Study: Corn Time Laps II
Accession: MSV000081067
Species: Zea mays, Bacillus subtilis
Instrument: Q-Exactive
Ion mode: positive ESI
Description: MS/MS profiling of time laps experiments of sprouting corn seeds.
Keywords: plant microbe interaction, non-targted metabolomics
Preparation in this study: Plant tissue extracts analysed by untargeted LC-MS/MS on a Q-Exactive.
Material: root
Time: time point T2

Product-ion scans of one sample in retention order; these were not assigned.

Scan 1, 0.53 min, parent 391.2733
# big peaks
149.0232 391.2724
# mid-size peaks
166.0493 167.0340
# small peaks
112.1112 147.0439 171.1480 181.8611

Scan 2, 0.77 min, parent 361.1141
# big peaks
129.0182 164.0341 182.0447 185.0807 361.1108
# mid-size peaks
136.0394 317.1207
# small peaks
100.0198 105.0140 260.9483 266.2164 275.1100 293.8205

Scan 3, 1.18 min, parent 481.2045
# big peaks
277.1286 302.1230 319.1512 481.2029
# mid-size peaks
259.1190
# small peaks
120.9792 158.9783

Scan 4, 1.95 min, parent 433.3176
# big peaks
142.1226 204.1017 208.0609 213.1961 275.1750 433.3194
# mid-size peaks
85.1135 147.0446 162.0643 375.1195 383.2073

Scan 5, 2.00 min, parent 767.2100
# big peaks
85.0285 166.0499 167.0534 194.0448 195.0484 212.0553
# mid-size peaks
97.0283 110.0601 138.0550 213.0580 254.0333 270.0290 294.0275 312.0398

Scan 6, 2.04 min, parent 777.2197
# big peaks
166.0499 194.0447 196.0603 212.0553 224.0554 242.0657
# mid-size peaks
137.0471 153.0544 181.0368
# small peaks
95.0491 110.0599 123.0439 138.0550 447.3469

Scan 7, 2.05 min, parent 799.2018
# big peaks
185.0420 231.0475 426.1006
# mid-size peaks
191.0552 203.0524 396.0896
# small peaks
169.0476 218.0422 246.0365 409.0973

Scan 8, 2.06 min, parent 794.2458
# big peaks
196.0604 224.0555 242.0659
# mid-size peaks
166.0499 181.0369 194.0448 212.0554
# small peaks
137.0473 153.0545 225.0630

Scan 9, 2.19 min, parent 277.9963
# big peaks
84.9598 102.9703
# mid-size peaks
120.9807 277.9969
# small peaks
240.0182 258.0289

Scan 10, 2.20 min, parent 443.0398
# big peaks
84.9598 224.0244 240.0180 277.9967 296.0074
# mid-size peaks
102.9704 194.0127 208.9991 212.0228 242.0338 250.0015 258.0287 268.0123
# small peaks
238.0016

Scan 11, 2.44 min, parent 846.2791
# big peaks
185.0421 231.0477 379.0878
# mid-size peaks
95.0102 97.0259 113.0208 125.0208 141.0527 157.0479 169.0469 404.8016 410.1056 427.1701 487.1700

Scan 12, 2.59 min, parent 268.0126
# big peaks
84.9598 102.9701 268.0122
# mid-size peaks
87.0441 101.0597 172.0969 186.1122
# small peaks
89.9758 98.9712 120.9810 240.0182 250.0008 258.0272
